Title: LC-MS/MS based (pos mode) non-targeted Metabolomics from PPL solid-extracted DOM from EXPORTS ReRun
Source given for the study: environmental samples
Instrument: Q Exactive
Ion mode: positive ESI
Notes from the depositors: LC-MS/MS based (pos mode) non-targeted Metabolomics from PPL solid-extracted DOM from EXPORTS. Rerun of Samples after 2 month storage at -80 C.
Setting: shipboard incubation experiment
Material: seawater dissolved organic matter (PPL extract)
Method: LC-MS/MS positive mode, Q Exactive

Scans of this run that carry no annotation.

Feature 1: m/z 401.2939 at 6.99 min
strong (>30%): 74.0970
medium (5-30%): 57.0706 169.1008 183.1620 323.1641
weak (<5%): 95.0859 107.0860 119.0859 157.1013 303.3202

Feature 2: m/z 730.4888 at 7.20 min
strong (>30%): 74.0970 183.1622
medium (5-30%): 147.1858 185.1584
weak (<5%): 292.2267

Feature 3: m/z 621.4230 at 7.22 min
strong (>30%): 74.0970 183.1625
medium (5-30%): 147.1860 185.1591 218.8053

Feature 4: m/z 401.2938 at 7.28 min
strong (>30%): 74.0970
medium (5-30%): 57.0705 183.1628 218.9647
weak (<5%): 107.0856 295.1684

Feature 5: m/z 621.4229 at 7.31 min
strong (>30%): 74.0970 183.1626
medium (5-30%): 147.1851 185.1596 219.1815

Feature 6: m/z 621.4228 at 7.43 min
strong (>30%): 74.0970 183.1622
medium (5-30%): 147.1853 185.1591 219.2270
weak (<5%): 57.0705

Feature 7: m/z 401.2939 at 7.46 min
strong (>30%): 74.0970
medium (5-30%): 183.1620 219.1186
weak (<5%): 93.0703 107.0857 119.0858

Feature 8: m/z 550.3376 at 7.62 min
strong (>30%): 74.0970
medium (5-30%): 57.0705 218.0382

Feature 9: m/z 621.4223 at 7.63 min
strong (>30%): 74.0970 183.1622
medium (5-30%): 147.1852 185.1582

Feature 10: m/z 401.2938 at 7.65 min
strong (>30%): 74.0970
medium (5-30%): 183.1623 218.2651 355.1908

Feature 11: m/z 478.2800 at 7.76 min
strong (>30%): 74.0970
medium (5-30%): 57.0706 217.0490 217.0760

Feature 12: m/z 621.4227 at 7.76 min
strong (>30%): 74.0970 183.1620
medium (5-30%): 147.1852 185.1586
weak (<5%): 57.0705

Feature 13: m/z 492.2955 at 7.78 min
strong (>30%): 74.0971
medium (5-30%): 57.0707

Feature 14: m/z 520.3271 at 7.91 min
strong (>30%): 74.0970
medium (5-30%): 57.0706 218.9765

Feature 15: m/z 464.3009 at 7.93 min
strong (>30%): 74.0970
medium (5-30%): 57.0706

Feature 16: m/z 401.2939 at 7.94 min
strong (>30%): 74.0970
medium (5-30%): 183.1621 217.0568 303.3292

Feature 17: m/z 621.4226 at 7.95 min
strong (>30%): 74.0970 183.1622
medium (5-30%): 147.1852 185.1590 218.0221
weak (<5%): 303.3321

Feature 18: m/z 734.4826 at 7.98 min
strong (>30%): 74.0970 183.1626 185.1597
medium (5-30%): 57.0706 69.0920 147.1858 173.0204 499.7904

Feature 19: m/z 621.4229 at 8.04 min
strong (>30%): 74.0970 183.1624
medium (5-30%): 147.1851 185.1591 218.0450
weak (<5%): 218.0192

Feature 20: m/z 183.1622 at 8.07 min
strong (>30%): 74.0970 113.9640 131.9743
medium (5-30%): 57.0705 72.9377 90.9481 97.9691 141.9590 155.9751 159.9692

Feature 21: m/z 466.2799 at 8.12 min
strong (>30%): 74.0970
medium (5-30%): 57.0705 217.7953
weak (<5%): 303.3441

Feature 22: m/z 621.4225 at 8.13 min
strong (>30%): 74.0970 183.1624
medium (5-30%): 147.1855 185.1594
weak (<5%): 621.4199

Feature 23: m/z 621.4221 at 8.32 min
strong (>30%): 74.0970 183.1619 621.4186
medium (5-30%): 147.1852 185.1600 303.3289

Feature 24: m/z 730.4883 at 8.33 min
strong (>30%): 74.0970 183.1623
medium (5-30%): 147.1856 185.1590 292.2265

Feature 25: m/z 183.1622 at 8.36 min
strong (>30%): 74.0970 113.9639 131.9743
medium (5-30%): 56.9429 72.9377 90.9483 141.9589 155.9747 159.9693 177.9567

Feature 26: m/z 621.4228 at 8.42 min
strong (>30%): 74.0970 183.1622
medium (5-30%): 147.1853 185.1594

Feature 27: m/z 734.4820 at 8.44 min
strong (>30%): 74.0970 183.1626 185.1594
medium (5-30%): 60.9153 109.9479 113.9149 147.1854 221.7413

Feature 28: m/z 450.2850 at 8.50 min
strong (>30%): 74.0970
medium (5-30%): 57.0705 217.6906 303.3339

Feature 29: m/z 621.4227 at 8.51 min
strong (>30%): 74.0970 183.1623
medium (5-30%): 147.1855 185.1594 217.9200
weak (<5%): 303.3225

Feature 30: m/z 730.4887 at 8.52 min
strong (>30%): 74.0970 183.1622
medium (5-30%): 147.1856 185.1591 218.1239
weak (<5%): 218.1497

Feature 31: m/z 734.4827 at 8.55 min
strong (>30%): 74.0970 183.1622 185.1592
medium (5-30%): 147.1855 218.1346 218.1611
weak (<5%): 104.0170 278.9825 539.6703 614.5897

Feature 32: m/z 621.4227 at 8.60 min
strong (>30%): 74.0970 183.1621
medium (5-30%): 147.1852 185.1587 222.9653

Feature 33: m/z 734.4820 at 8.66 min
strong (>30%): 74.0971 183.1623 185.1595
medium (5-30%): 147.1865 191.1459 194.9119 222.0124 222.0367 227.1396

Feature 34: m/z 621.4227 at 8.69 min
strong (>30%): 74.0970 183.1622
medium (5-30%): 147.1857 185.1591

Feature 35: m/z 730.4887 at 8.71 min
strong (>30%): 74.0970 183.1624
medium (5-30%): 147.1853 185.1594

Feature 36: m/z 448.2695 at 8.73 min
strong (>30%): 74.0970
medium (5-30%): 57.0707 99.4396 219.4727 281.5116
weak (<5%): 63.1595 63.5004 207.7083 221.3862 221.6024

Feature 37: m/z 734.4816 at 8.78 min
strong (>30%): 74.0971 183.1624 185.1589
medium (5-30%): 89.9111 147.1857 185.1753 223.9447 361.8258 642.0323
weak (<5%): 60.9352

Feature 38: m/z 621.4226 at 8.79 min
strong (>30%): 74.0970 183.1624
medium (5-30%): 147.1860 185.1596

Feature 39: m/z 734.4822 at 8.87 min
strong (>30%): 74.0971 183.1622 185.1594
medium (5-30%): 92.0975 147.1850 182.0975 268.8423 303.3248 544.1689 556.0114

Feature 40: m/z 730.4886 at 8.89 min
strong (>30%): 74.0970 183.1622
medium (5-30%): 147.1855 185.1587 218.0204 292.2280

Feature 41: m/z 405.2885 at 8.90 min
strong (>30%): 74.0971
medium (5-30%): 59.0850 66.0092 75.1003 139.1311 217.8992 217.9257 263.1409 303.3181
weak (<5%): 360.2448

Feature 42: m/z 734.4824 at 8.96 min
strong (>30%): 74.0970 183.1625 185.1593
medium (5-30%): 128.9135 147.1853 228.1157 303.3340 646.4808
weak (<5%): 131.0306 141.8486

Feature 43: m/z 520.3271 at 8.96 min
strong (>30%): 74.0971
medium (5-30%): 57.0705 218.1583 303.3242

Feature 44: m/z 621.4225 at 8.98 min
strong (>30%): 74.0970 183.1621
medium (5-30%): 147.1855 185.1590

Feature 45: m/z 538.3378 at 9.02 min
strong (>30%): 74.0970
medium (5-30%): 57.0707 107.0831 184.9690 385.2932
weak (<5%): 58.0638 75.1001 200.8360 436.6655

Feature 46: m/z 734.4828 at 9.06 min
strong (>30%): 74.0970 183.1619 185.1591
medium (5-30%): 147.1855 303.3237
weak (<5%): 132.0347 179.1885 205.0369 350.1848 439.3744

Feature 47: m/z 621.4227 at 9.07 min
strong (>30%): 74.0970 183.1622
medium (5-30%): 147.1857 185.1592 218.1718
weak (<5%): 218.1968

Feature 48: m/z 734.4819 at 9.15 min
strong (>30%): 74.0970 183.1620 185.1590
medium (5-30%): 147.1852 220.1371 303.3245
weak (<5%): 81.9496 126.0433 130.1166 205.9034

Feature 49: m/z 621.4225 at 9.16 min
strong (>30%): 74.0970 183.1622
medium (5-30%): 147.1852 185.1592 219.9059

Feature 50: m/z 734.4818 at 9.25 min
strong (>30%): 74.0970 183.1627 185.1597
medium (5-30%): 147.1851 405.2893
weak (<5%): 57.0705 212.9475 280.2458 388.6814 708.8053

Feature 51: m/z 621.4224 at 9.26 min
strong (>30%): 74.0970 183.1623
medium (5-30%): 147.1851 185.1592

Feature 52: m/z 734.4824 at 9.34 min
strong (>30%): 74.0970 183.1626 185.1595
medium (5-30%): 59.0498 147.1855 303.3218 563.7437 636.8003

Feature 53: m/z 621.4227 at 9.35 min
strong (>30%): 74.0970 183.1623
medium (5-30%): 147.1856 185.1591 220.9992

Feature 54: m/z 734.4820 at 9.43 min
strong (>30%): 74.0970 183.1623 185.1595
medium (5-30%): 146.1064 147.1855
weak (<5%): 153.8311

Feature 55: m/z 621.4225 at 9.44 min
strong (>30%): 74.0970 183.1623
medium (5-30%): 147.1853 185.1598

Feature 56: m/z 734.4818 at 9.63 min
strong (>30%): 74.0970 183.1623 185.1590
medium (5-30%): 75.1005 147.1854 225.0614 602.8990
weak (<5%): 119.9378 224.1276 225.0374

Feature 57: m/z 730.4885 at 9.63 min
strong (>30%): 74.0970 183.1624
medium (5-30%): 147.1856 185.1591 217.0218 217.0481
weak (<5%): 292.2275 303.3333

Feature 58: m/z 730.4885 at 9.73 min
strong (>30%): 74.0970 183.1622
medium (5-30%): 147.1856 185.1587 217.0312 303.3293

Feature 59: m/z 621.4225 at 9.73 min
strong (>30%): 74.0970 183.1621
medium (5-30%): 147.1854 185.1594

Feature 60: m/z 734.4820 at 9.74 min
strong (>30%): 74.0970 183.1621 185.1598
medium (5-30%): 147.1849 232.7337
weak (<5%): 70.9433 226.8488 273.0633 359.9962

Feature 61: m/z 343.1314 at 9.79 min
strong (>30%): 343.1317
medium (5-30%): 67.0548 107.0852 121.0642 133.1016
weak (<5%): 53.0265 81.0702 159.1174 277.8347 309.8747

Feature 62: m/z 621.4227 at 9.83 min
strong (>30%): 74.0970 183.1623
medium (5-30%): 147.1853 185.1596 621.4218

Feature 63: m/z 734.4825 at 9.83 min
strong (>30%): 74.0970 183.1625 185.1593
medium (5-30%): 147.1847 184.1664 220.8996 335.1986 481.8781
weak (<5%): 443.3277 546.3245

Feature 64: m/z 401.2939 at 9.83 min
strong (>30%): 74.0970
medium (5-30%): 80.9481 183.1620 343.1312

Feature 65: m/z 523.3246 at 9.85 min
strong (>30%): 523.3253
medium (5-30%): 74.0971 101.8503 299.7153 303.3271 322.0358
weak (<5%): 101.8589 419.9326

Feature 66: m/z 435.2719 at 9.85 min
strong (>30%): 435.2718
medium (5-30%): 74.0969 369.0834 389.1084 407.1186 412.1218
weak (<5%): 59.0499 111.0421 127.0365 367.0658

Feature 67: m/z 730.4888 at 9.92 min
strong (>30%): 74.0971 183.1623
medium (5-30%): 147.1858 185.1598

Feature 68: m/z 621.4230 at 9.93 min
strong (>30%): 74.0971 183.1624
medium (5-30%): 147.1857 185.1593 220.0782

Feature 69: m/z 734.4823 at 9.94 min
strong (>30%): 74.0970 183.1624 185.1591
medium (5-30%): 147.1855
weak (<5%): 119.9940 176.0974 194.1217 455.7141

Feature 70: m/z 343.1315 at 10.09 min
strong (>30%): 343.1299
medium (5-30%): 81.0703 93.0700 95.0856 119.0490 189.1288
weak (<5%): 67.0549 80.9481 99.9919 227.1029

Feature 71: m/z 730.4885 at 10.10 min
strong (>30%): 74.0970 183.1622
medium (5-30%): 147.1859 185.1592 217.0259 217.0523 303.3258
weak (<5%): 292.2275

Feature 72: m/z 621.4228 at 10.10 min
strong (>30%): 74.0970 183.1620
medium (5-30%): 147.1858 185.1595 218.2110

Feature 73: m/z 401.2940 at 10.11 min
strong (>30%): 74.0970
medium (5-30%): 57.0705 80.9484 183.1627 217.8422 343.1309

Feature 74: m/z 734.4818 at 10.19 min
strong (>30%): 74.0970 183.1621 185.1591 217.0771
medium (5-30%): 147.1855 217.0506 303.3406

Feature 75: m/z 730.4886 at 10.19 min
strong (>30%): 74.0970 183.1623
medium (5-30%): 147.1856 185.1592 217.0427

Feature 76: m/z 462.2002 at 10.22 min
strong (>30%): 74.0970
medium (5-30%): 57.0705

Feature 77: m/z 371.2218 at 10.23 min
strong (>30%): 57.0706 165.0546
medium (5-30%): 74.0969 80.9484 203.2342 259.0957 371.2165

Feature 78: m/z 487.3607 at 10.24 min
strong (>30%): 74.0969 261.1304
medium (5-30%): 80.9479 81.0708 94.0435 179.9971

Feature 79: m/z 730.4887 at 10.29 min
strong (>30%): 74.0970 183.1622
medium (5-30%): 147.1856 185.1592 217.0456
weak (<5%): 292.2282

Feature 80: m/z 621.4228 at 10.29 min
strong (>30%): 74.0970 183.1623
medium (5-30%): 147.1855 185.1593

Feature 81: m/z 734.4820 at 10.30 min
strong (>30%): 74.0970 183.1624 185.1594
medium (5-30%): 57.0706 147.1860
weak (<5%): 80.9485 348.6733

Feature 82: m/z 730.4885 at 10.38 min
strong (>30%): 74.0970 183.1623
medium (5-30%): 147.1853 185.1592 217.0478

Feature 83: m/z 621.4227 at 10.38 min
strong (>30%): 74.0970 183.1622
medium (5-30%): 147.1858 185.1591 219.1515

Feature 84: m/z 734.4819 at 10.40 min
strong (>30%): 74.0970 183.1623 185.1594
medium (5-30%): 80.9484 147.1856 218.2082

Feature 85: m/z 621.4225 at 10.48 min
strong (>30%): 74.0970 183.1623
medium (5-30%): 147.1858 185.1593 217.8737

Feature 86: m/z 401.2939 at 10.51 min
strong (>30%): 74.0970
medium (5-30%): 147.1863 150.1040 183.1624

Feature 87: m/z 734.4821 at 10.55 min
strong (>30%): 74.0970 183.1623 185.1592
medium (5-30%): 147.1855 294.2246

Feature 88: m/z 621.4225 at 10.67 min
strong (>30%): 74.0970 183.1623
medium (5-30%): 147.1857 185.1595

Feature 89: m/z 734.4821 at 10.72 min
strong (>30%): 74.0971 183.1623 185.1592
medium (5-30%): 147.1855
weak (<5%): 80.9487 294.2237

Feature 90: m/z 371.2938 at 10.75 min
strong (>30%): 74.0970
medium (5-30%): 57.0705

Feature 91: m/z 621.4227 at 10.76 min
strong (>30%): 74.0970 183.1622
medium (5-30%): 147.1856 185.1592

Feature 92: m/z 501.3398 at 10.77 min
strong (>30%): 74.0970 501.3343
medium (5-30%): 195.1650 362.2844 467.8366
weak (<5%): 112.9463 214.8949

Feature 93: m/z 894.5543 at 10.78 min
strong (>30%): 74.0970 183.1623
medium (5-30%): 147.1855 185.1594 292.2274 401.2942 403.2922
weak (<5%): 184.1656

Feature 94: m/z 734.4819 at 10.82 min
strong (>30%): 74.0970 183.1623 185.1592
medium (5-30%): 147.1859 217.7698

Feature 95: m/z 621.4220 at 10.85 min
strong (>30%): 74.0970 183.1622
medium (5-30%): 147.1856 185.1593 322.2589 340.2243 340.2686 358.2356

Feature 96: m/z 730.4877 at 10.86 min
strong (>30%): 74.0970 183.1622
medium (5-30%): 147.1855 185.1592

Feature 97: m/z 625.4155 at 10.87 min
strong (>30%): 74.0970 185.1592
medium (5-30%): 147.1858 183.1621 362.2301

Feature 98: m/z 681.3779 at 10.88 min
strong (>30%): 74.0970 132.0551 134.0522
medium (5-30%): 96.0787 183.1619 185.1597 205.1436 243.1179 303.3478 352.1821

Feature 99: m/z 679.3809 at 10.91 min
strong (>30%): 74.0970 132.0551
medium (5-30%): 96.0790 134.0522 183.1622 185.1591 205.1445 241.1211 243.1182 350.1855

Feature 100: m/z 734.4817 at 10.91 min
strong (>30%): 74.0970 183.1624 185.1593
medium (5-30%): 147.1857 217.1970

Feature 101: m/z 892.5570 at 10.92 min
strong (>30%): 74.0971 183.1624
medium (5-30%): 147.1856 185.1584 292.2280 294.2251 303.3326 401.2950 403.2900

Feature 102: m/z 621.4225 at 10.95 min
strong (>30%): 74.0970 183.1622
medium (5-30%): 147.1856 185.1593

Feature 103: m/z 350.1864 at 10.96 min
strong (>30%): 74.0970 132.0553
medium (5-30%): 96.0787
weak (<5%): 80.9483

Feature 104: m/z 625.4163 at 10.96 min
strong (>30%): 74.0971
medium (5-30%): 147.1856 183.1624 185.1595

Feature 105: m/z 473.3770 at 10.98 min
strong (>30%): 74.0970
medium (5-30%): 57.0704 220.1041

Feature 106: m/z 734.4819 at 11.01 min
strong (>30%): 74.0970 183.1624 185.1592
medium (5-30%): 147.1857

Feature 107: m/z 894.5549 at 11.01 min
strong (>30%): 74.0970 183.1623 185.1592
medium (5-30%): 147.1854 292.2271 294.2249 303.3394 401.2915 403.2909

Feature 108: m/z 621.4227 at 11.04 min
strong (>30%): 74.0971 183.1624
medium (5-30%): 147.1857 185.1594

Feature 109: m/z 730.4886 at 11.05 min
strong (>30%): 74.0970 183.1623
medium (5-30%): 147.1856 185.1594 292.2279

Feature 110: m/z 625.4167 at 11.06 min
strong (>30%): 74.0970 185.1593
medium (5-30%): 147.1855 183.1624 219.1161

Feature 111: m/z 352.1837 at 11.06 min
strong (>30%): 74.0970 132.0550
medium (5-30%): 96.0788 134.0520 219.1363
weak (<5%): 80.9483

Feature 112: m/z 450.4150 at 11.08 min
strong (>30%): 74.0970
medium (5-30%): 57.0705
weak (<5%): 123.1170

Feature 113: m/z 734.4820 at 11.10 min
strong (>30%): 74.0970 183.1622 185.1593
medium (5-30%): 147.1858
weak (<5%): 184.1659

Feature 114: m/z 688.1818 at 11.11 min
strong (>30%): 74.0970
medium (5-30%): 57.0705 217.7768
weak (<5%): 303.3304

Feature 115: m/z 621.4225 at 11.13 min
strong (>30%): 74.0970 183.1622
medium (5-30%): 147.1856 185.1593

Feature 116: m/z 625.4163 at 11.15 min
strong (>30%): 74.0970
medium (5-30%): 147.1857 183.1624 185.1593 219.1172

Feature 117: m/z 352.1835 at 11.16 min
strong (>30%): 74.0971 132.0550
medium (5-30%): 80.9485 96.0788 134.0522 217.0216 217.0491 303.3391

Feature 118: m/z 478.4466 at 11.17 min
strong (>30%): 74.0971
medium (5-30%): 57.0705 303.3323
